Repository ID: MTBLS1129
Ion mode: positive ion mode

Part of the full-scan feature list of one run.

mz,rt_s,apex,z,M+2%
464.531,398,1.8e5,1,-
459.219,398,1.8e5,1,-
548.372,399,2.5e5,1,3
570.353,399,1.4e5,1,4
468.310,399,4.6e5,1,-
532.340,400,3.0e5,1,2
510.354,401,1.1e6,1,2
327.252,403,5.9e5,1,1
283.223,403,3.1e5,1,1
465.317,403,4.4e5,-,-
452.313,404,3.3e5,1,4
490.329,408,1.2e5,1,4
452.314,411,1.9e6,1,5
474.296,411,1.4e5,1,-
428.373,412,1.1e6,1,3
482.326,413,8.4e5,1,2
341.307,413,4.5e5,1,-
524.372,414,9.7e5,1,2
546.353,414,3.2e5,1,3
425.215,420,1.8e5,1,-
782.565,420,1.5e5,1,-
725.554,420,1.1e5,1,12
214.920,421,7.9e5,-,-
84.960,421,6.4e5,-,-
520.275,421,2.0e5,1,-
482.329,422,5.6e6,-,-
483.329,422,3.2e6,1,2
504.307,422,1.6e6,1,2
482.546,422,8.2e5,1,-
501.298,422,4.2e5,2,-
260.641,422,3.9e5,2,-
963.638,422,3.9e5,1,10
482.721,422,2.7e5,-,-
482.834,422,2.1e5,1,-
477.230,422,1.6e5,1,-
464.315,422,1.5e6,1,2
341.307,422,1.1e6,1,1
310.310,422,1.1e5,1,2
525.376,423,3.6e6,1,3
524.602,423,1.1e6,1,-
522.322,423,3.4e5,2,-
524.902,423,2.9e5,-,-
525.900,423,2.1e5,-,-
506.359,423,1.4e5,1,3
526.042,423,1.4e5,-,-
524.782,423,3.1e5,-,-
525.793,423,1.8e5,-,-
627.470,424,1.1e5,1,4
524.376,424,5.7e6,-,-
281.666,424,5.1e5,-,-
543.344,424,2.0e5,2,-
282.164,424,1.2e5,-,-
546.353,425,2.5e6,1,3
562.327,425,1.3e5,1,8
508.341,428,2.2e5,1,3
550.388,429,4.0e5,1,3
725.554,432,1.5e5,1,11
303.231,433,2.1e5,1,2
466.336,433,5.6e6,-,-
466.717,433,3.5e5,-,-
252.643,433,2.1e5,-,-
504.280,433,1.3e5,1,9
467.336,434,3.5e6,-,-
488.312,434,2.0e6,1,7
468.341,434,1.8e6,1,1
466.549,434,1.1e6,-,-
294.315,434,3.5e5,1,1
466.827,434,3.3e5,-,-
485.301,434,2.5e5,2,-
467.646,434,2.1e5,-,-
467.827,434,1.9e5,-,-
931.647,434,1.8e5,1,19
508.376,435,9.0e5,1,-
510.391,435,1.7e6,1,2
456.404,435,1.2e5,1,4
532.376,436,2.9e5,1,-
526.314,437,4.6e5,-,-
492.345,439,4.0e5,1,5
279.233,441,3.1e5,1,1
492.345,445,2.5e5,-,-
329.246,448,1.9e6,1,1
367.194,448,2.0e5,1,2
311.236,448,1.1e5,1,-
373.210,448,1.1e5,1,-
725.554,448,1.8e5,-,-
84.960,450,5.8e5,-,-
742.496,453,5.7e5,1,6
714.468,454,8.9e5,1,7
473.193,454,7.2e5,1,2
307.131,454,2.0e5,1,2
735.398,454,7.1e5,1,11
719.696,454,3.5e5,1,4
719.801,454,1.4e5,-,-
719.910,454,1.2e5,1,-
719.425,455,4.8e6,1,14
343.196,455,1.4e5,1,-
305.248,455,4.0e6,1,1
782.565,455,1.4e6,1,-
725.554,455,5.8e5,1,11
287.239,455,5.0e5,-,-
